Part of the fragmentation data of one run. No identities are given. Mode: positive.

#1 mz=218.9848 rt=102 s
218.983   2.8
205.159   11.8
203.143   3.0
203.007   2.7
198.001   32.1
195.968   13.2
193.158   6.1
190.963   12.8
180.065   7.1
179.991   100.0
177.958   4.9
175.148   3.9
172.952   59.0
161.980   6.9
154.942   44.5
153.091   3.3
152.070   3.0
136.931   17.2
121.065   2.8
111.081   4.0
90.977   23.2
57.071   2.6

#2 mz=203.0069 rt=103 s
199.998   6.6
199.003   7.0
198.001   29.6
186.912   3.7
181.988   21.9
180.992   20.5
179.991   100.0
174.985   4.6
161.980   6.7
156.975   7.8
138.055   3.2
126.055   7.2
90.977   86.2

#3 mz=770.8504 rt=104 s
430.914   4.5
363.929   2.1
362.926   19.1
294.939   6.3
227.955   4.9
226.951   100.0
158.964   11.9
90.977   13.4

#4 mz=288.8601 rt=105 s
288.860   100.0
265.976   4.9
204.922   15.9
186.912   82.9
90.977   3.9

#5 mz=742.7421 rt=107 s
590.734   2.0
546.788   33.4
530.783   5.2
528.778   100.0
510.767   54.0
506.796   3.4
492.757   6.0
488.787   2.9
448.810   9.9
430.803   4.7
426.830   19.9
408.819   13.8
404.849   4.2
390.810   3.1
386.838   3.3

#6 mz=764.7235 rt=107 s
648.737   5.9
630.728   19.3
612.716   25.4
594.702   7.5
568.768   31.1
552.758   2.7
550.760   100.0
546.786   3.3
541.753   2.9
534.751   2.3
532.750   61.7
528.778   27.4
510.768   15.8
492.758   2.2
448.813   3.6
426.829   7.1
408.818   3.5
284.889   2.2
164.931   9.5
142.948   32.6

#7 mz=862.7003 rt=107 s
702.025   2.2
698.213   2.1
666.743   6.9
648.738   29.6
630.727   43.4
612.715   26.9
594.705   2.3
570.768   6.8
568.769   80.4
552.764   2.1
550.760   100.0
546.786   7.5
541.752   3.0
532.749   22.1
528.780   21.4
510.769   6.0
426.833   2.2
164.930   2.0
142.948   23.5

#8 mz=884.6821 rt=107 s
714.656   3.1
688.726   14.7
670.716   71.6
654.721   3.3
652.708   100.0
643.693   3.7
634.697   47.3
630.726   3.6
621.731   5.7
612.725   17.6
603.713   9.9
594.713   4.9
590.753   79.0
590.666   4.6
572.737   14.1
568.765   10.6
550.757   18.0
532.750   5.5
315.762   2.9
291.188   3.1
164.931   4.0
142.948   33.3

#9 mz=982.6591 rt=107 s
750.683   5.0
732.669   6.8
714.662   2.6
690.724   4.2
688.729   59.6
688.614   2.4
672.725   3.9
670.719   100.0
661.716   10.4
652.708   76.5
643.701   2.7
639.736   6.2
634.699   16.2
630.735   17.1
621.731   20.3
612.720   11.0
603.722   2.4
590.753   52.9
572.740   7.4
568.767   6.2
550.756   6.7
142.948   8.2

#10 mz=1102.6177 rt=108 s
808.686   19.3
790.677   36.2
772.667   41.9
754.656   30.2
750.694   5.8
741.688   9.8
736.647   7.0
732.682   12.9
723.680   17.1
714.669   8.2
712.708   4.6
710.711   100.0
701.706   14.6
692.701   70.2
683.694   15.3
674.690   38.8
670.714   6.9
661.724   3.6
656.684   3.1
652.711   6.0

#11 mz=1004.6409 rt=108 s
790.671   15.4
772.666   32.3
754.656   35.9
736.644   17.1
732.681   3.6
723.677   8.9
714.671   10.5
712.715   3.3
710.710   71.0
701.702   3.8
692.701   94.7
688.733   4.4
683.695   19.4
674.690   100.0
674.576   3.2
670.715   12.0
665.682   12.2
656.674   12.6
652.710   14.3
634.699   4.2
590.753   11.4
142.948   7.8

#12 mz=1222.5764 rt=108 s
910.634   8.5
892.626   13.8
874.614   12.9
856.606   5.1
843.630   3.6
832.672   5.8
830.670   74.7
821.661   10.3
814.660   6.6
812.659   100.0
803.655   15.9
794.649   67.2
785.643   9.3
781.682   5.1
776.637   20.1
772.675   14.7
763.672   16.6
754.666   13.1
745.662   5.6
732.693   43.6
714.683   11.6
710.706   4.2

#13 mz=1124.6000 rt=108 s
892.616   3.2
874.603   8.2
856.598   8.1
830.669   33.1
814.664   5.7
812.660   86.7
803.650   7.4
794.649   100.0
785.639   11.9
776.638   56.3
772.676   11.8
767.630   3.2
763.671   17.2
754.666   23.5
745.652   9.4
736.650   9.4
732.693   74.5
714.683   25.9
710.708   8.1
696.671   3.5
692.697   6.2
674.688   7.9

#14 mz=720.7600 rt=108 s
634.668   2.4
526.804   3.1
525.803   2.5
524.804   39.6
506.795   73.9
488.785   40.8
470.776   3.0
428.823   3.5
427.821   3.3
426.830   100.0
408.819   27.7
404.848   40.1
394.999   2.2
386.838   28.5
368.829   4.7
309.905   2.1
284.889   10.6
208.110   2.2
188.022   2.1

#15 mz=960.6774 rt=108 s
666.747   49.7
650.734   2.1
648.737   60.8
632.732   2.1
630.726   47.8
630.630   2.1
612.715   13.4
608.750   6.7
599.748   6.8
590.741   4.2
581.735   4.3
570.769   6.3
568.770   100.0
559.768   8.8
550.760   51.9
550.680   2.1
546.788   8.6
532.752   8.6
528.780   10.1
142.948   9.3

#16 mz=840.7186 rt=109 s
644.760   2.0
608.744   2.9
548.785   2.1
546.788   91.5
530.782   2.5
528.778   100.0
510.767   20.6
506.791   4.4
448.811   5.7
426.830   8.6
404.847   2.3

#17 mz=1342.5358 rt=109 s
950.629   51.8
934.610   6.7
932.619   83.2
916.602   6.3
914.608   79.5
905.601   8.8
901.633   6.4
896.597   45.5
892.639   15.2
883.630   31.0
878.589   13.1
874.624   39.6
865.620   31.0
856.615   20.8
854.647   6.5
852.652   100.0
843.642   14.3
834.641   89.0
830.668   6.0
825.637   13.6
816.631   35.3
798.620   14.4

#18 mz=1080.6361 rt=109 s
786.705   8.9
768.692   12.1
750.686   12.6
732.676   5.1
690.727   5.3
688.729   100.0
680.722   3.1
679.725   17.2
672.718   3.5
670.719   99.5
661.715   13.5
652.708   41.7
648.729   2.8
639.741   10.9
634.697   7.5
630.733   19.7
621.732   11.3
612.726   6.5
590.753   29.1
572.741   2.1
568.768   3.8
142.948   4.1

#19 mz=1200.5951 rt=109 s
810.685   3.2
808.688   70.0
792.674   3.8
790.677   61.9
781.665   4.8
772.667   37.2
759.696   10.4
754.656   16.2
751.695   3.7
750.696   23.5
741.687   24.2
732.683   20.9
723.679   9.7
714.668   4.4
712.705   4.1
711.707   3.8
710.711   100.0
701.705   21.0
692.701   45.5
688.725   3.9
683.695   6.8
674.690   16.1

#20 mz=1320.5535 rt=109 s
928.648   18.9
910.636   21.9
892.626   15.3
874.614   9.1
861.648   5.2
852.644   6.5
843.640   5.1
832.671   5.5
830.670   100.0
821.665   13.4
814.666   4.7
813.658   4.8
812.659   83.4
803.654   12.9
794.649   34.7
785.641   6.5
781.680   7.8
776.639   7.9
772.677   12.7
763.675   8.9
732.692   23.9
714.681   4.3

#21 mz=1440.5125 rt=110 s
1048.604   5.8
1030.598   6.6
1012.580   5.6
952.638   6.0
950.629   95.3
934.621   7.1
932.618   100.0
923.606   9.9
914.608   56.2
905.607   5.2
901.643   14.4
896.600   21.3
892.637   23.0
883.629   26.5
874.625   21.1
865.620   16.1
856.615   8.0
852.652   73.6
843.645   8.5
834.642   44.7
816.632   14.0
798.620   4.8

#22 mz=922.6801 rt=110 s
668.725   3.3
659.727   10.1
650.720   10.5
641.717   17.0
632.712   9.7
628.749   12.8
619.742   45.8
611.739   4.5
610.740   63.6
602.735   9.8
601.735   66.3
592.729   46.5
583.721   14.6
579.764   33.9
570.756   55.9
562.748   3.1
561.751   37.5
552.745   19.6
262.907   9.2
164.930   20.2
142.948   100.0
124.938   3.3

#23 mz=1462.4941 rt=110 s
1070.588   12.0
1052.578   19.2
1034.567   21.7
1016.558   16.8
998.552   8.8
994.582   6.2
985.584   7.8
976.574   8.3
972.612   61.5
967.573   7.9
963.611   9.3
954.600   100.0
945.596   23.2
936.590   60.9
927.586   14.2
918.581   19.8
914.618   11.2
905.610   13.5
896.611   9.1
887.603   5.7
874.632   20.9
856.620   10.2

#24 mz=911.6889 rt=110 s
766.515   2.1
617.758   4.5
608.753   20.1
599.749   35.9
591.745   2.6
590.742   25.9
581.739   17.4
572.732   4.5
568.771   26.6
560.764   3.7
559.766   50.8
550.760   42.5
541.754   22.7
540.170   2.5
532.746   4.4
519.777   2.6
396.068   2.1
382.863   2.3
284.890   4.2
262.906   12.3
164.930   14.0
142.948   100.0

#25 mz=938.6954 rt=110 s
644.764   11.1
626.754   7.6
608.745   5.0
548.795   4.7
546.789   100.0
528.778   52.0
524.805   2.4
510.768   7.0
506.794   2.3
426.830   2.6

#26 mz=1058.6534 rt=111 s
764.718   4.0
668.745   7.1
666.747   100.0
650.739   4.1
648.737   78.6
630.726   34.4
617.759   16.0
612.712   7.2
608.753   15.7
599.746   10.6
590.740   3.2
568.770   71.6
559.766   7.5
550.760   20.0
546.788   6.8
532.749   3.7
528.779   4.2
142.948   3.8

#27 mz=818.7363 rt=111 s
526.812   2.4
524.807   100.0
506.797   70.2
506.728   2.9
488.783   28.0
426.830   79.2
408.818   8.0
404.848   31.4
386.839   11.1
382.866   2.8
284.889   2.7

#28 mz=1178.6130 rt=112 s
786.706   31.0
768.695   17.6
750.685   8.8
732.677   2.9
690.736   5.5
689.731   2.2
688.729   100.0
679.722   10.6
671.725   2.1
670.719   46.1
661.715   2.7
652.709   13.1
639.743   5.3
634.701   2.5
630.739   4.2
590.752   10.4

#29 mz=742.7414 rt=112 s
546.789   31.2
530.781   5.2
528.778   100.0
510.767   53.7
506.797   3.2
492.756   7.3
488.788   4.9
448.813   11.5
426.830   18.1
408.820   11.7
390.809   4.3
142.948   6.2

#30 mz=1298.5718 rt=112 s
906.670   5.9
888.658   6.4
870.638   3.4
822.639   2.2
813.627   2.7
810.690   4.6
808.688   100.0
799.676   2.6
792.674   3.6
790.677   60.8
781.667   2.2
772.667   20.8
759.703   6.3
754.657   7.3
750.693   5.5
741.687   3.6
732.682   3.7
712.706   2.6
710.712   55.0
692.699   12.6
688.726   2.3
674.690   4.6

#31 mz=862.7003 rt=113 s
666.741   6.0
648.733   24.9
637.422   3.1
630.725   50.4
612.713   31.1
570.771   4.7
568.771   87.3
552.762   3.4
550.759   100.0
546.789   11.5
532.749   22.0
528.777   21.7
510.765   12.2
504.042   2.8
500.508   2.7
147.820   2.8
142.948   5.8
141.052   2.7
130.881   2.8
80.014   2.5
68.915   2.4

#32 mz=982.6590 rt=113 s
768.685   2.1
750.678   9.6
735.168   2.3
733.657   5.6
732.671   8.3
714.660   2.3
704.191   2.6
702.681   3.1
690.728   2.5
688.728   60.7
672.727   2.3
670.719   100.0
652.708   78.9
634.697   18.2
630.731   2.5
612.719   2.0
590.753   50.0
590.666   2.7
572.735   2.6
568.769   3.5
550.758   2.6
149.099   2.1

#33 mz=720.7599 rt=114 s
524.807   28.0
506.796   70.3
488.785   35.4
452.190   3.6
426.830   100.0
408.821   22.4
404.848   36.5
386.837   33.6
368.829   3.8
342.155   3.3
299.815   3.5
284.890   14.7
96.084   2.9

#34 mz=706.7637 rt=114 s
510.811   22.1
494.804   5.0
493.805   2.3
492.800   100.0
474.789   9.5
430.845   9.7
412.833   33.0
394.823   7.2

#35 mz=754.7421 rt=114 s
640.762   3.2
638.756   100.0
638.651   3.3
622.746   2.3
620.744   62.0
602.734   37.8
558.788   40.3
540.779   46.2
514.784   2.0

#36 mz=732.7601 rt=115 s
616.774   6.0
598.762   40.3
580.748   5.3
536.807   24.6
520.801   5.5
519.802   3.6
518.797   100.0
500.785   2.7

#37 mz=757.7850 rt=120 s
678.818   4.2
677.817   3.6
660.806   6.0
659.806   3.8
642.798   2.0
580.838   15.0
579.843   10.6
563.835   5.6
562.828   100.0
561.832   74.7
120.967   2.5

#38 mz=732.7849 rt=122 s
654.839   3.2
636.828   7.2
556.863   9.8
538.847   13.4
537.842   6.7
536.832   100.0
535.837   2.2
518.821   6.3
474.876   14.4
456.864   2.4

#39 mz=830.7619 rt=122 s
654.835   2.2
652.819   13.0
636.828   10.4
634.808   10.6
538.840   5.8
537.838   4.7
536.832   100.0

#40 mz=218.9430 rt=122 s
205.159   16.2
203.143   4.5
193.159   9.4
175.149   6.5
172.952   3.9
165.091   5.1
154.942   3.1
153.091   4.1
137.096   2.4
121.065   3.0
120.966   100.0
111.081   6.2
57.071   2.8

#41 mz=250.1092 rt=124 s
250.109   19.1
234.103   2.3
233.102   13.6
232.099   100.0
215.091   2.5
214.088   17.4
209.102   2.9
208.099   27.0
190.088   10.0
172.077   4.8
155.051   4.5
154.067   2.6
143.051   3.0
110.060   2.7
98.985   2.2
60.045   5.0

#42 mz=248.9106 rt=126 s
248.910   2.5
233.102   9.8
232.099   100.0
231.102   17.4
214.088   15.0
213.092   3.3
209.102   2.1
208.099   25.1
207.102   4.6
190.088   8.8
172.077   4.3
155.051   3.6
154.067   2.6
143.051   2.2
110.060   2.5
60.045   4.6

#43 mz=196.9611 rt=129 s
179.990   7.1
100.076   4.4
98.985   100.0
74.097   11.3

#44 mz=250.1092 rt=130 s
250.109   19.7
233.102   13.5
232.099   100.0
215.091   2.2
214.088   16.5
209.103   3.5
208.099   28.1
190.088   9.2
172.077   4.1
155.050   3.4
154.067   3.6
110.060   2.5
98.985   9.8
60.045   4.2

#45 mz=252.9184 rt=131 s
252.919   74.8
236.941   100.0
234.908   17.3
229.928   2.3
218.930   4.1
197.118   3.8
190.963   8.9
172.952   38.6
154.942   29.5
136.931   14.6
98.985   12.3
97.101   4.7
83.086   2.0

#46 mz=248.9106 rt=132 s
248.911   16.6
233.102   10.6
232.099   100.0
231.102   19.0
214.088   17.2
213.092   2.5
208.099   25.5
207.103   4.4
190.088   9.7
172.078   3.5
155.051   3.5
154.067   3.5
143.052   2.7
98.985   15.2
60.045   4.3

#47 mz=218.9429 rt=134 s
206.162   5.1
205.159   20.7
203.143   4.6
200.947   20.9
196.933   4.0
193.159   14.7
192.102   2.2
190.963   4.3
175.148   8.9
172.952   30.2
165.091   7.7
161.096   2.0
154.942   21.4
153.091   7.3
137.096   4.9
136.931   9.8
121.065   4.0
120.966   100.0
111.081   12.8
109.101   2.1
57.071   6.6

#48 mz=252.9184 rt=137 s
252.919   100.0
236.941   94.1
234.908   21.9
229.928   5.6
218.931   5.1
208.984   2.4
206.082   2.2
197.118   5.5
190.963   10.6
172.952   53.5
154.942   37.6
136.931   17.4
98.985   14.5
97.102   2.5
83.086   2.3
69.071   2.1

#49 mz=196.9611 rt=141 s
179.991   3.9
178.922   2.3
111.117   3.0
100.076   4.9
98.985   100.0
74.097   14.4
69.071   3.4

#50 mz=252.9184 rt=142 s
252.918   100.0
236.941   52.3
234.908   16.8
229.928   4.6
218.930   1.4
218.082   2.3
208.984   3.3
208.096   1.2
206.081   2.7
197.118   4.6
190.963   19.3
188.070   2.7
172.952   59.8
154.942   24.7
136.931   10.7
98.985   13.2
97.101   2.7
83.086   2.4
71.086   1.3
69.070   3.2
57.071   3.0

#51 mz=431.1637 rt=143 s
431.164   17.9
350.895   13.4
332.885   17.7
270.929   54.8
254.921   3.8
252.919   100.0
245.083   6.2
244.079   44.5
234.907   11.5
226.068   2.0
210.073   11.3
172.952   2.4
98.984   2.3

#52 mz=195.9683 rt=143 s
195.968   2.5
190.963   4.6
179.991   2.9
178.922   3.3
172.952   23.3
168.065   3.8
154.942   16.1
137.035   2.4
136.931   7.0
98.985   100.0

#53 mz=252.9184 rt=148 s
252.918   100.0
236.941   38.2
234.908   15.3
229.928   5.4
218.930   1.9
208.984   4.6
206.082   4.1
197.118   4.1
190.963   19.9
188.071   4.8
172.952   64.6
154.942   24.2
136.931   8.8
98.985   17.6
97.102   3.3
95.086   2.5
83.086   3.1
69.071   3.0
57.071   2.0

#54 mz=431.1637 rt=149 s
431.164   21.2
350.895   13.6
332.885   16.7
272.930   3.0
270.929   54.5
254.922   3.7
252.918   100.0
245.082   8.3
244.079   53.8
234.908   10.9
226.068   2.8
222.134   2.6
210.074   14.0
172.952   2.4
162.076   2.3
154.942   2.3
138.055   2.3
136.930   3.1
98.985   3.4

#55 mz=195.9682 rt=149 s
195.967   3.1
190.963   7.1
179.991   3.8
178.922   4.1
172.952   28.1
168.066   4.6
154.942   18.4
150.055   2.8
136.931   7.5
98.985   100.0

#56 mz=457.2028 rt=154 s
297.138   16.5
296.134   100.0
279.127   12.6
278.124   71.0
254.122   9.2
232.118   6.6
206.102   11.4
189.095   5.6
188.092   50.0
170.081   2.2
162.076   8.5
129.055   3.6
111.044   2.3
60.045   7.7

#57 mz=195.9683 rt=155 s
195.968   3.8
190.963   7.9
179.991   2.4
178.922   3.8
172.952   29.9
168.066   5.5
154.942   20.2
152.071   2.2
150.055   3.0
140.070   2.4
137.035   4.3
136.931   7.9
98.985   100.0

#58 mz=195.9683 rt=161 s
195.968   5.7
190.963   9.7
179.991   3.8
178.921   4.9
172.952   43.2
168.065   6.2
154.942   28.9
152.107   2.2
150.055   3.0
140.071   2.7
137.035   4.8
136.931   13.5
126.055   2.2
122.060   2.7
98.985   100.0

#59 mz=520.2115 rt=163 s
520.212   100.0
440.884   2.8
324.907   2.9
317.132   11.5
161.129   1.3
130.862   1.2

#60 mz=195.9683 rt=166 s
195.968   8.6
190.963   19.2
179.991   5.6
178.922   4.7
177.958   3.8
172.952   77.4
168.065   8.7
154.942   54.9
152.071   4.2
150.055   4.7
140.071   4.0
137.035   5.0
136.931   26.2
122.060   3.3
98.985   100.0
72.082   2.4

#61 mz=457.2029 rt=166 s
297.138   14.5
296.134   95.6
279.125   21.0
278.124   100.0
260.114   6.0
255.126   3.4
254.123   33.6
236.113   4.5
232.118   10.1
206.102   17.8
190.107   3.6
188.092   21.3
186.077   2.6
170.081   3.4
168.066   3.7
162.076   12.0
126.056   3.2
111.044   3.2
84.044   3.0
72.045   2.5
60.045   10.7
57.048   2.1

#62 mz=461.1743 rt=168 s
461.174   100.0
362.892   11.2
226.070   1.5
191.100   1.4
167.074   1.5
147.982   1.4
119.005   1.3

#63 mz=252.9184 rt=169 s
252.919   100.0
236.941   23.2
234.908   15.9
229.928   7.6
218.081   2.7
213.922   2.4
208.985   5.5
206.081   6.2
197.117   6.3
190.963   23.2
190.087   2.3
188.070   6.4
172.952   67.6
154.942   21.5
136.931   7.4
111.117   2.3
98.985   19.6
97.101   2.8
95.086   2.7
83.086   4.4
69.071   3.8
57.071   2.7

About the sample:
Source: Clostridium difficile
MS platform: UHPLC dionex 3000- qExactive Focus
Time: 6 h exponential growth
Medium: sporulation medium
Strain: 630Δerm
Genotype: csfV ΔpgdA double mutant
Material: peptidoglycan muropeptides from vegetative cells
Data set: 2020 LCMS CdifficilePGs deacetylation
